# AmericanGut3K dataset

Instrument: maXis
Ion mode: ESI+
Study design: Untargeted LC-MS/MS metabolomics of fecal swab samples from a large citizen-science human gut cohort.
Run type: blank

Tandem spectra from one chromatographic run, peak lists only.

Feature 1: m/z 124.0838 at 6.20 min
83.062; 9%
84.047; 11%
124.086; 100%

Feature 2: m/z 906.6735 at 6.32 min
117.091; 23%
151.985; 26%
269.310; 19%
284.266; 22%
291.041; 24%
291.219; 27%
313.282; 20%
565.961; 32%
611.015; 22%
738.498; 20%
853.604; 26%
896.982; 26%
903.552; 23%
906.677; 100%

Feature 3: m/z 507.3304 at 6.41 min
80.946; 7%
98.983; 7%
121.028; 8%
150.924; 11%
188.088; 11%
211.092; 7%
293.077; 6%
389.275; 7%
446.316; 6%
471.184; 6%
486.414; 7%
505.302; 10%
505.334; 15%
507.333; 100%

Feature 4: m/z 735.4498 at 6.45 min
115.053; 8%
121.030; 8%
174.021; 6%
202.011; 7%
226.089; 7%
343.170; 7%
449.181; 8%
465.207; 7%
525.836; 9%
593.519; 6%
690.446; 8%
721.475; 6%
733.602; 9%
735.453; 100%

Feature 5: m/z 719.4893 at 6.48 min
175.131; 10%
247.974; 7%
310.081; 11%
339.284; 7%
519.053; 9%
522.830; 7%
547.472; 7%
549.559; 8%
550.473; 8%
676.991; 7%
677.426; 13%
715.542; 7%
717.464; 7%
719.492; 100%

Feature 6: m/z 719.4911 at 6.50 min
116.077; 10%
215.132; 8%
263.914; 7%
285.155; 8%
407.239; 7%
547.459; 6%
592.248; 7%
677.153; 8%
677.460; 8%
679.110; 9%
716.516; 8%
716.689; 7%
717.568; 9%
719.497; 100%

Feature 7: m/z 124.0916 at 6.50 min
83.060; 100%
115.963; 72%

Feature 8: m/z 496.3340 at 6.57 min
81.030; 20%
128.950; 10%
133.085; 8%
203.123; 8%
213.019; 10%
244.176; 18%
395.219; 19%
429.292; 11%
437.210; 9%
452.771; 9%
457.340; 10%
485.848; 10%
494.593; 13%
496.337; 100%

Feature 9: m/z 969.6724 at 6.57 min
121.097; 7%
168.041; 8%
175.123; 8%
251.088; 6%
254.145; 6%
270.878; 7%
354.982; 6%
391.955; 7%
446.113; 9%
499.311; 6%
632.307; 6%
723.001; 6%
753.065; 6%
969.677; 100%

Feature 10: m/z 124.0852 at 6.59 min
106.035; 3%
124.087; 100%

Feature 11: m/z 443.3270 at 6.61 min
80.945; 87%
87.048; 100%
133.084; 93%
142.946; 70%
172.047; 53%
263.280; 60%
279.900; 77%
322.236; 83%
327.069; 57%
340.155; 83%
346.024; 67%
365.302; 67%
401.001; 70%

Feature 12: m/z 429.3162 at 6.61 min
130.082; 7%
158.908; 7%
164.928; 10%
227.046; 7%
315.194; 8%
324.332; 6%
327.752; 6%
394.301; 5%
406.325; 5%
415.209; 8%
429.320; 100%

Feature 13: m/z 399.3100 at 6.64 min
76.077; 5%
80.946; 8%
133.968; 5%
146.819; 6%
165.133; 11%
223.051; 5%
235.168; 7%
257.218; 6%
336.302; 7%
353.235; 6%
353.322; 4%
379.296; 5%
397.293; 7%
399.309; 100%

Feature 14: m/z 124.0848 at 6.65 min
82.938; 4%
83.060; 4%
124.087; 100%

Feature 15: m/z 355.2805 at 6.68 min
113.079; 12%
131.087; 7%
148.089; 5%
161.105; 5%
177.165; 5%
216.920; 6%
245.102; 7%
296.237; 6%
313.294; 19%
316.278; 7%
321.952; 7%
331.302; 39%
332.322; 6%
355.280; 100%

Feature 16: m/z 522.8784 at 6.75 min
74.934; 32%
89.061; 71%
118.092; 49%
132.093; 47%
177.116; 30%
186.129; 100%
230.907; 30%
248.980; 34%
271.212; 40%
283.268; 32%
313.055; 32%
339.041; 35%
365.110; 34%
481.339; 29%

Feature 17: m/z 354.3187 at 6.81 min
77.006; 25%
90.976; 47%
93.032; 30%
117.071; 26%
167.094; 33%
217.196; 26%
235.178; 37%
235.204; 36%
239.185; 29%
299.119; 24%
331.304; 100%
332.260; 26%
350.320; 33%
354.315; 79%

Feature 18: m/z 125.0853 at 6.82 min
80.048; 21%
84.962; 18%
107.064; 24%
115.961; 22%
125.082; 100%

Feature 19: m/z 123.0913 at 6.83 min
113.965; 53%
123.091; 100%

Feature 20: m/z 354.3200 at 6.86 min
95.015; 64%
101.041; 34%
131.087; 39%
135.115; 34%
152.005; 36%
195.141; 34%
230.143; 36%
261.181; 34%
296.271; 39%
314.291; 66%
317.286; 33%
331.307; 100%
350.320; 38%
354.321; 89%

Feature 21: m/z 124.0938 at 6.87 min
83.060; 100%

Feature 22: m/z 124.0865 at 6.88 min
83.060; 5%
124.087; 100%

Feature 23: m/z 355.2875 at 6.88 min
77.003; 4%
85.102; 4%
93.035; 4%
113.075; 7%
131.089; 9%
151.107; 3%
161.100; 4%
164.937; 4%
190.167; 4%
295.280; 5%
331.302; 13%
332.309; 3%
341.742; 4%
355.283; 100%

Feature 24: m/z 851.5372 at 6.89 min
87.044; 6%
128.938; 5%
204.133; 5%
273.185; 6%
280.243; 6%
320.213; 6%
440.244; 6%
464.291; 6%
577.090; 7%
621.272; 7%
623.371; 9%
727.741; 8%
808.315; 8%
851.534; 100%

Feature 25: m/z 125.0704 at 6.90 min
124.086; 100%
125.071; 20%
125.084; 23%

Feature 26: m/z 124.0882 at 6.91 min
82.068; 5%
84.043; 7%
124.086; 100%

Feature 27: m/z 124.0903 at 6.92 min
83.061; 100%

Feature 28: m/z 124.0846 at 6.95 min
123.052; 5%
123.091; 23%
124.086; 100%

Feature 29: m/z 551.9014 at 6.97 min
117.088; 54%
135.081; 29%
169.045; 43%
175.130; 100%
186.126; 39%
215.148; 34%
273.172; 27%
274.975; 23%
299.061; 30%
302.209; 27%
393.200; 22%
397.792; 22%
475.903; 29%
535.319; 46%

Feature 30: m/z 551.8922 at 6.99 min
117.090; 100%
165.161; 47%
175.137; 49%
185.008; 43%
186.121; 43%
215.131; 51%
215.145; 64%
242.193; 51%
270.711; 58%
274.196; 45%
277.197; 55%
292.800; 49%
347.210; 47%
429.334; 43%
